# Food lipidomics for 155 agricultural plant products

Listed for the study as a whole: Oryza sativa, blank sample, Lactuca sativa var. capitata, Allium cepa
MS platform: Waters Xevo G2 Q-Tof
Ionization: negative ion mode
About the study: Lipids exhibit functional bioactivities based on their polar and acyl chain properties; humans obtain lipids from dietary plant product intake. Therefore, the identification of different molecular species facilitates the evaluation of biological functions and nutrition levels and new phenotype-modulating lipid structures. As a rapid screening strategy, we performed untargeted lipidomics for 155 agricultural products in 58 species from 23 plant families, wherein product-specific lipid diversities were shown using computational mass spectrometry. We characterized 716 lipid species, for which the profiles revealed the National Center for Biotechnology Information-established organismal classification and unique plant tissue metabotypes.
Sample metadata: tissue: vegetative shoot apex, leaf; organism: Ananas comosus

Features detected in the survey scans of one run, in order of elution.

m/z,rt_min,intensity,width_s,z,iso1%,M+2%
219.848,11.85,3.3e2,5,-,-,-
101.936,11.85,2.3e2,5,-,-,-
181.941,11.85,3.6e2,2,-,-,-
699.507,11.85,3.0e2,3,-,-,-
177.918,11.85,2.0e2,2,-,-,-
255.825,11.86,2.7e2,4,-,-,-
148.054,11.86,2.3e2,2,-,-,-
146.967,11.86,4.6e2,2,-,-,-
137.031,11.86,2.8e2,2,-,-,-
144.925,11.86,2.8e2,2,-,-,-
109.041,11.86,7.3e2,9,-,-,-
139.009,11.86,2.8e2,2,-,-,-
187.946,11.86,2.5e2,2,-,-,-
697.470,11.86,2.4e2,2,-,-,-
134.037,11.87,2.0e2,3,-,-,-
187.936,11.87,3.7e2,1,-,-,-
124.053,11.88,2.4e2,2,-,-,-
780.438,11.88,2.1e2,2,-,-,-
195.813,11.88,3.6e2,3,-,-,-
672.475,11.88,2.2e2,2,-,-,-
324.712,11.89,4.2e2,2,-,-,-
180.860,11.89,1.9e2,2,-,-,-
322.714,11.89,4.6e2,3,-,-,-
673.475,11.90,4.5e2,4,-,-,-
698.487,11.90,2.7e2,2,-,-,-
159.976,11.90,2.5e2,2,-,-,-
322.718,11.91,8.3e2,3,-,-,-
319.224,11.91,2.5e2,2,-,-,-
115.004,11.92,2.0e2,2,-,-,-
197.809,11.92,6.9e2,5,-,-,-
697.481,11.92,5.5e2,1,-,-,-
324.714,11.92,4.4e2,3,-,-,-
146.878,11.92,1.9e2,2,-,-,-
671.459,11.93,6.9e2,4,-,-,-
669.453,11.93,3.5e2,1,-,-,-
221.844,11.94,3.4e2,2,-,-,-
133.015,11.94,3.0e2,3,-,-,-
261.891,11.94,3.0e2,1,-,-,-
142.884,11.94,4.3e2,3,-,-,-
123.057,11.94,5.5e2,1,-,-,-
148.048,11.94,3.5e2,3,-,-,-
231.930,11.95,2.5e2,1,-,-,-
106.038,11.95,2.2e2,1,-,-,-
137.033,11.96,3.1e2,3,-,-,-
696.463,11.96,3.0e2,2,-,-,-
187.942,11.96,2.8e2,2,-,-,-
182.835,11.96,2.8e2,3,-,-,-
300.203,11.97,4.3e2,2,-,-,-
134.041,11.97,2.7e2,2,-,-,-
197.811,11.98,4.6e2,2,-,-,-
138.019,11.98,2.3e2,2,-,-,-
671.470,11.98,5.8e2,5,-,-,-
133.017,11.98,2.1e2,2,-,-,-
320.721,11.99,4.8e2,2,-,-,-
669.462,11.99,4.6e2,2,-,-,-
324.712,11.99,2.0e2,2,-,-,-
695.464,11.99,5.1e2,3,-,-,-
146.969,11.99,2.5e2,1,-,-,-
130.041,11.99,2.0e2,2,-,-,-
344.188,11.99,2.2e2,4,-,-,-
320.715,12.00,6.8e2,2,-,-,-
322.720,12.00,4.6e2,7,-,-,-
123.056,12.00,2.8e2,2,-,-,-
673.480,12.00,3.8e2,3,-,-,-
219.842,12.00,3.5e2,2,-,-,-
195.815,12.01,3.2e2,3,-,-,-
160.893,12.01,1.9e2,4,-,-,-
146.963,12.01,5.7e2,1,-,-,-
697.467,12.02,2.7e2,2,-,-,-
216.883,12.02,1.9e2,2,-,-,-
123.061,12.02,2.0e2,3,-,-,-
322.713,12.03,6.0e2,4,-,-,-
263.892,12.03,2.0e2,1,-,-,-
146.967,12.03,3.0e2,1,-,-,-
133.016,12.04,3.9e2,3,-,-,-
673.473,12.04,3.2e2,3,-,-,-
142.881,12.05,6.5e2,3,-,-,-
195.809,12.05,8.5e2,2,-,-,-
144.883,12.05,4.3e2,6,-,-,-
119.948,12.05,2.9e2,1,-,-,-
672.462,12.05,2.0e2,3,-,-,-
187.941,12.05,2.7e2,2,-,-,-
146.969,12.05,2.6e2,1,-,-,-
101.933,12.06,2.3e2,1,-,-,-
134.036,12.06,4.2e2,2,-,-,-
106.041,12.06,2.1e2,8,-,-,-
695.466,12.07,5.2e2,5,-,-,-
157.049,12.07,3.5e2,2,-,-,-
319.222,12.07,2.1e2,4,-,-,-
671.468,12.08,6.6e2,2,1,29,-
698.482,12.08,2.1e2,3,-,-,-
164.838,12.08,4.5e2,2,-,-,-
197.810,12.09,6.8e2,2,-,-,-
219.844,12.09,6.3e2,5,-,-,-
697.471,12.09,3.3e2,3,-,-,-
133.015,12.09,3.6e2,3,-,-,-
226.897,12.09,2.0e2,3,-,-,-
672.463,12.10,2.7e2,3,-,-,-
673.487,12.10,4.3e2,2,-,-,-
299.202,12.11,8.6e2,3,-,-,-
